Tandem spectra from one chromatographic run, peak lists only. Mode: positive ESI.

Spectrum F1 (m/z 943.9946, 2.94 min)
Dominant: m/z 239.868,280.207,322.870,370.929,409.127,414.937,489.875,804.847
Intermediate: m/z 240.058,337.093,533.771,570.849,600.859,616.221,773.682,871.285
Minor: m/z 168.202,347.245,835.403

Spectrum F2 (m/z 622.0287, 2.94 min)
Dominant: m/z 622.020
Intermediate: m/z 110.044,139.814,185.943,260.898,277.816,289.952,307.990,309.914,331.960,332.933,360.239,372.948,381.347,391.992,413.256,433.062,450.536,451.825,457.980,476.005,477.992,479.072,540.007,558.011,617.175
Minor: m/z 390.854

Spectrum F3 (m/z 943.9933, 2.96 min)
Dominant: m/z 944.001
Intermediate: m/z 135.001,158.964,173.849,196.076,509.745,515.062,547.869,599.810,613.167,698.912,760.507,775.642,847.579
Minor: m/z 45.956

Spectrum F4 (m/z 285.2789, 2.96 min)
Dominant: m/z 170.109
Intermediate: m/z 113.067,137.084,141.067,170.184,180.073,181.031,197.108,202.099,250.066,270.966

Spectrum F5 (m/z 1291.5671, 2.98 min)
Dominant: m/z 412.981,556.301,1042.615,1291.569
Intermediate: m/z 322.838,329.994,348.851,392.083,401.084,441.725,482.878,511.914,512.887,547.008,576.790,584.771,646.658,743.864,797.226,858.444,886.301,915.651,924.726,940.450,973.748,1035.769,1142.675,1163.619

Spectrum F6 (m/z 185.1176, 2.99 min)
Dominant: m/z 98.962,116.980,148.951
Intermediate: m/z 126.919,126.968,133.972,151.018
Minor: m/z 97.874,130.166

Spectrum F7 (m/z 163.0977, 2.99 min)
Dominant: m/z 59.948,136.115,145.055,146.063,153.048,160.075
Intermediate: m/z 83.003,91.052,105.884,106.066,117.057,118.067,128.067,129.063,130.062,131.044,135.923,135.974,140.823,146.094,148.044,150.845,159.064,160.816

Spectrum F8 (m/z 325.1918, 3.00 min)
Dominant: m/z 172.095,307.189,325.196
Intermediate: m/z 105.068,110.107,120.091,124.121,143.079,155.069,160.079,162.827,169.065,173.084,181.079,182.935,185.078,186.090,215.091,216.090,224.101,227.066,227.117,244.116,251.117,264.145,266.158,269.902,292.911

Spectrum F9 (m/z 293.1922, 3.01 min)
Dominant: m/z 202.107
Intermediate: m/z 74.982,95.082,99.047,101.028,102.090,102.123,104.101,110.097,115.960,123.118,128.110,144.083,145.049,146.058,161.097,163.086,203.111,220.002,228.135,274.094
Minor: m/z 187.196,202.878

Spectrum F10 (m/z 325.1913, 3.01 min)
Dominant: m/z 117.055,183.063,184.077,307.176,325.191
Intermediate: m/z 122.056,135.045,151.055,158.063,161.079,162.096,169.964,173.081,174.090,185.089,186.098,189.082,196.081,197.106,200.062,202.084,210.098,224.113,250.136,275.803,279.145,290.142,308.175

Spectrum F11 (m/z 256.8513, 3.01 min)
Dominant: m/z 102.090,123.118
Intermediate: m/z 95.094,99.046,102.931,107.091,117.085,124.123,128.103,132.910,145.047,145.141,146.057,147.055,149.131,150.974,169.096,173.215,176.938,184.171,193.160,201.037,202.108,207.916,212.997,213.102,216.090
Minor: m/z 125.834

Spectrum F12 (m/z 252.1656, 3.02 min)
Dominant: m/z 120.056,145.053
Intermediate: m/z 99.086,120.072,123.123,136.984,198.935,199.072,199.913,202.105,208.936,250.092

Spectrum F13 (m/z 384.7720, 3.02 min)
Dominant: m/z 102.091
Intermediate: m/z 114.954,123.120,129.103,133.103,169.080,182.152,195.068,202.102,222.151,224.990,228.126,228.195,230.979,247.136,259.210,285.163,295.202,299.227,302.222,308.797,310.875,313.209,325.199,360.251
Minor: m/z 185.046,289.830,318.096

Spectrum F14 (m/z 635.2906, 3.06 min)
Dominant: m/z 328.981,476.851
Intermediate: m/z 141.990,152.079,186.046,233.983,286.970,298.971,304.920,304.944,319.959,320.928,321.952,329.936,360.247,368.369,375.377,384.391,406.406,413.908,428.469,439.339,439.848,467.860,469.984,506.300,542.724,633.440

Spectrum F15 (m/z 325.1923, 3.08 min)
Dominant: m/z 160.076,325.191
Intermediate: m/z 134.095,145.052,158.061,166.122,172.074,173.083,174.094,184.075,185.086,186.089,189.077,198.093,199.090,210.089,226.122,251.123,253.131,279.150,307.180
Minor: m/z 154.066,161.082,183.070,213.103,227.118,252.129,308.178

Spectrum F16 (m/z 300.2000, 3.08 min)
Dominant: m/z 202.106,227.138
Intermediate: m/z 92.056,99.043,102.091,115.035,123.116,126.059,143.095,145.052,145.928,160.078,161.094,162.040,166.086,169.101,179.097,188.066,203.111,212.127,216.140,242.127,245.147,250.120
Minor: m/z 143.179

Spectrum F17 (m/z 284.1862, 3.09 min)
Dominant: m/z 145.050,202.107
Intermediate: m/z 55.997,99.041,101.039,102.093,108.093,115.066,123.118,124.127,129.051,141.126,144.061,146.058,162.076,163.099,184.102,187.153,188.074,190.069,192.003,203.108,217.095,222.106,226.182,228.124,230.740,269.075

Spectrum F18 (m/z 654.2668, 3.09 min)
Dominant: m/z 325.187,326.192,463.852
Intermediate: m/z 122.098,166.867,176.042,215.991,220.023,258.093,299.957,328.981,351.741,352.922,357.701,362.392,393.404,399.913,400.402,402.240,424.905,454.720,464.345,468.794,469.838,476.854,486.887,511.888,541.321

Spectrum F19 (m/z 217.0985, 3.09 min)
Dominant: m/z 145.052,160.076
Intermediate: m/z 94.074,117.062,119.064,129.060,130.064,146.087,147.055,148.042,156.079,176.024,189.105,190.113,191.025,193.944,194.949

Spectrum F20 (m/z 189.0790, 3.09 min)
Dominant: m/z 117.056,146.060,160.076,174.054
Intermediate: m/z 89.044,91.039,91.055,116.047,118.065,125.961,128.045,128.913,128.959,131.072,137.007,145.054,146.099,149.056,149.177,151.016,158.056,159.062,160.105,161.868,175.057,189.076
Minor: m/z 178.028,184.155

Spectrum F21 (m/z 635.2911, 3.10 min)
Dominant: m/z 320.928,328.983,476.848,511.898
Intermediate: m/z 143.992,144.013,153.053,215.973,233.287,243.978,251.983,255.834,271.956,273.002,307.172,331.014,335.950,357.822,378.870,384.370,393.894,415.428,423.794,427.823,439.820,441.812,452.818,463.822

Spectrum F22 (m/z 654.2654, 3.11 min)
Dominant: m/z 271.952,335.947,399.905,476.844
Intermediate: m/z 145.033,149.012,201.876,203.009,221.999,226.961,243.982,260.924,306.929,307.941,314.983,320.928,328.982,329.954,351.391,375.376,385.992,390.406,395.974,425.820,425.898,449.358,464.371,477.866

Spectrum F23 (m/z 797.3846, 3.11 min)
Dominant: m/z 325.189
Intermediate: m/z 185.070,198.110,240.136,271.951,307.168,321.399,325.142,326.194,327.180,328.975,342.958,356.987,361.385,441.800,449.405,454.860,455.877,470.852,487.878,541.738,542.715,554.824,597.770,606.821,611.783,651.790,654.251

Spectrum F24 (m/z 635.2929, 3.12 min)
Dominant: m/z 271.954,328.980,329.966
Intermediate: m/z 146.061,151.905,161.081,162.887,171.060,172.044,217.045,230.992,257.990,285.928,299.958,301.938,317.933,329.952,397.821,405.989,423.797,441.806,469.836,476.841,481.887,495.857,511.899,525.265,541.714

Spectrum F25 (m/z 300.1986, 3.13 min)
Dominant: m/z 102.090,123.114,145.050,202.111
Intermediate: m/z 59.964,68.045,95.089,98.896,99.041,105.072,110.094,115.040,120.063,122.043,124.120,128.065,129.071,146.120,154.103,159.072,160.073,164.985,165.069,199.134,201.831,214.951,216.121,257.875

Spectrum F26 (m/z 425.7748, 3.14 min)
Dominant: m/z 123.117,245.156
Intermediate: m/z 95.086,110.099,143.005,143.095,156.096,184.134,202.105,240.874,263.163,284.182,284.696,285.163,286.172,288.926,292.084,409.828

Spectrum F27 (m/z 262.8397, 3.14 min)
Dominant: m/z 102.090,123.118,128.112
Intermediate: m/z 54.893,95.965,109.142,110.097,113.059,114.954,116.024,120.056,125.011,136.918,145.048,181.074,202.094,215.102,217.937

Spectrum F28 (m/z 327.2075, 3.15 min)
Dominant: m/z 309.196,327.209
Intermediate: m/z 110.099,145.049,155.071,160.075,162.089,167.078,168.136,172.076,173.082,184.075,186.089,197.084,198.093,212.108,224.101,226.118,227.116,251.117,252.129,253.126,280.171,281.167,307.192,310.202
Minor: m/z 200.105,236.107

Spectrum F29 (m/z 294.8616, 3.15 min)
Dominant: m/z 102.092,159.064,202.108
Intermediate: m/z 46.023,70.886,85.071,97.937,99.047,102.111,115.039,123.119,124.123,143.092,144.060,145.047,147.063,184.096,187.918,200.947,202.170,203.117,208.982,216.123,227.135,228.117,241.133,245.148,266.925

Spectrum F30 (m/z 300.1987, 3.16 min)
Dominant: m/z 102.087,123.115,202.109
Intermediate: m/z 93.912,99.045,105.070,115.042,115.063,120.055,120.985,122.060,124.867,127.002,138.048,138.064,143.095,144.968,145.051,164.114,167.016,196.955,203.109,214.959,228.123,238.886,246.144
Minor: m/z 95.973,231.145

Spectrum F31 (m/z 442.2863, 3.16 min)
Dominant: m/z 115.042,118.086,143.098,145.061,184.134,202.106,216.123,284.185
Intermediate: m/z 102.090,103.092,110.101,123.125,159.062,184.167,187.888,201.161,201.898,227.144,228.123,237.108,238.105,245.152,282.163,297.178,298.194,327.198,330.088,423.228

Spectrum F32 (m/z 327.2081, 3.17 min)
Dominant: m/z 309.197,327.207
Intermediate: m/z 110.096,116.107,136.109,154.066,160.078,162.089,172.076,184.075,186.091,187.098,198.088,210.094,253.133,266.154,310.199
Minor: m/z 117.061,138.130,145.049,168.143,173.081,174.091,185.083,189.081,251.129,267.158,280.172

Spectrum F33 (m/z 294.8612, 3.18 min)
Dominant: m/z 123.116,159.062,202.108
Intermediate: m/z 99.046,99.972,101.030,102.094,110.101,115.033,119.084,124.122,143.002,143.099,144.985,145.054,145.097,158.927,164.104,183.107,189.072,194.913,203.108,204.982,228.110,229.119,241.131,284.182,293.211

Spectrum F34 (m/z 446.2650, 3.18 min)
Dominant: m/z 238.101
Intermediate: m/z 123.114,145.045,164.109,168.940,177.055,186.979,239.114,285.186,398.950,401.199
Minor: m/z 61.976,184.213,274.872

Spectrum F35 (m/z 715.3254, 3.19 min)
Dominant: m/z 389.126,407.148
Intermediate: m/z 139.135,226.129,240.090,325.185,327.203,331.877,332.055,333.060,357.077,360.077,385.986,387.113,390.137,390.205,391.116,405.120,407.832,408.134,442.231,465.951,475.797,476.827,639.154,663.857,672.779,680.971

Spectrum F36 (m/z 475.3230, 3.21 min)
Dominant: m/z 200.065
Intermediate: m/z 128.929,199.033,224.915,250.158,250.816,299.003,335.116,339.205,387.160,456.194
Minor: m/z 171.132

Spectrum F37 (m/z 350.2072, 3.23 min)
Dominant: m/z 123.117,143.097,202.110
Intermediate: m/z 84.121,95.088,99.045,102.091,105.033,121.029,130.078,141.138,145.049,148.900,156.104,159.062,169.036,171.105,216.120,227.151,228.120,245.154,245.228,246.157,292.833,294.149,324.214
Minor: m/z 193.130,262.118

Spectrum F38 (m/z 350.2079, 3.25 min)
Dominant: m/z 102.095,145.050,202.108,203.131,209.085,216.146,217.119,243.156
Intermediate: m/z 101.028,115.040,120.052,185.089,216.117,228.129,236.961,239.095,239.126,276.938,284.189,304.125

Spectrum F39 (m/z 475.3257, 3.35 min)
Dominant: m/z 475.322
Intermediate: m/z 98.979,138.091,159.110,194.910,197.942,222.904,239.083,240.884,245.028,250.860,251.059,267.058,296.989,323.222,354.801,360.164,374.814,386.009
Minor: m/z 307.267,327.115,365.193,470.407

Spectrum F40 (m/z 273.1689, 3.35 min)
Dominant: m/z 185.121
Intermediate: m/z 132.905,147.120,161.089,170.109,171.081,171.099,183.013,184.107,186.120,191.917,198.127,198.146,199.139,200.104,202.128,208.125,224.127,237.105,238.163

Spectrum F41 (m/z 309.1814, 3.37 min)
Dominant: m/z 123.117,202.114
Intermediate: m/z 50.005,64.922,93.072,99.045,102.095,105.900,115.040,120.037,120.057,121.067,122.054,124.125,133.981,145.050,146.070,147.072,159.061,178.940,181.194,192.928,216.123,217.139,225.121,228.114,246.123,293.099

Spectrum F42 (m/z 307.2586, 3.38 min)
Dominant: m/z 99.044,120.059,202.104
Intermediate: m/z 97.970,102.089,115.043,123.117,124.120,127.045,128.108,137.016,139.095,144.068,145.050,147.002,148.905,158.082,158.099,159.067,164.962,172.898,200.856,216.122,216.784,286.010
Minor: m/z 121.983

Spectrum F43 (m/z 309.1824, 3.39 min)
Dominant: m/z 120.059,128.106,145.049,159.067,202.109
Intermediate: m/z 45.934,94.060,94.074,99.013,115.042,118.061,121.018,122.019,122.058,123.113,128.121,146.072,148.066,149.051,159.090,183.067,184.856,189.072,208.028,216.125,240.109,252.180,284.186

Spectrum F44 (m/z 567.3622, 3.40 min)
Dominant: m/z 45.921,123.120,124.116,166.178,179.151,188.118,245.151,284.177,285.178,365.848,434.916,485.289,511.290,549.413
Intermediate: m/z 110.059,114.092,164.921,227.135,285.933,324.184,328.171,374.849,450.004,476.141,486.274,493.755,493.799,556.884

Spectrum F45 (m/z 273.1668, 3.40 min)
Dominant: m/z 154.065,184.110,196.115,198.133,210.133
Intermediate: m/z 109.880,121.005,128.108,136.984,143.002,148.056,158.974,166.995,168.077,170.090,171.099,179.951,182.100,186.919,197.125,199.126,212.149,224.137,225.154,226.162,227.117,271.186,273.165

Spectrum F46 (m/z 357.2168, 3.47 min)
Dominant: m/z 143.092,159.063,202.103,216.124
Intermediate: m/z 102.090,105.070,110.097,115.038,115.063,116.103,117.079,123.118,124.116,126.055,140.151,145.050,146.053,147.053,160.068,177.105,228.120,239.871,243.094,245.140,318.906,324.216,349.237,354.696

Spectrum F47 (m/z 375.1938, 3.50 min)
Dominant: m/z 149.077
Intermediate: m/z 99.043,102.092,109.047,126.059,129.070,133.047,149.039,155.059,165.064,167.080,178.100,190.157,195.065,202.109,206.075,224.089,233.101,331.213,341.238,342.137,352.809,360.147
Minor: m/z 148.907,204.973,324.213,373.224,375.192

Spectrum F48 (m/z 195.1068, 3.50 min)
Dominant: m/z 139.040,154.065
Intermediate: m/z 64.020,93.036,95.010,96.020,97.921,103.056,105.070,107.013,107.047,111.045,111.141,112.045,112.094,120.022,121.959,122.952,123.038,124.063,125.065,133.063,134.992,138.070,138.952,155.063,169.085,173.983

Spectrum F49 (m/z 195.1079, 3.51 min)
Dominant: m/z 111.043,139.040,154.064
Intermediate: m/z 46.069,91.058,92.077,93.030,107.015,109.029,111.009,120.078,121.027,123.047,123.078,124.045,125.058,128.058,135.006,138.071,138.959,140.069,143.815,151.040,153.055,155.076,165.056,165.154,170.015

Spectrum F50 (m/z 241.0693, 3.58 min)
Dominant: m/z 130.068,131.072,139.031
Intermediate: m/z 51.056,103.052,106.066,115.964,122.157,140.956,142.950,151.018,154.983,158.956,163.086,167.022,168.038,196.115,209.085,230.024,230.932,232.096
Minor: m/z 132.859,132.937,141.022,234.894

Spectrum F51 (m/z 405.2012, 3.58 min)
Dominant: m/z 133.064
Intermediate: m/z 105.071,107.050,107.085,108.059,122.846,152.035,152.052,154.062,171.073,175.074,183.066,194.807,195.065,196.070,197.072,206.878,211.083,211.110,232.946,269.758,271.224,297.232,308.119,328.087,332.141,334.900,387.201

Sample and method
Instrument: maXis
Sample: dose: 10 µM; run type: standard; extract: methanol
Dataset: NIH Pharmacologically Active Library
Accession: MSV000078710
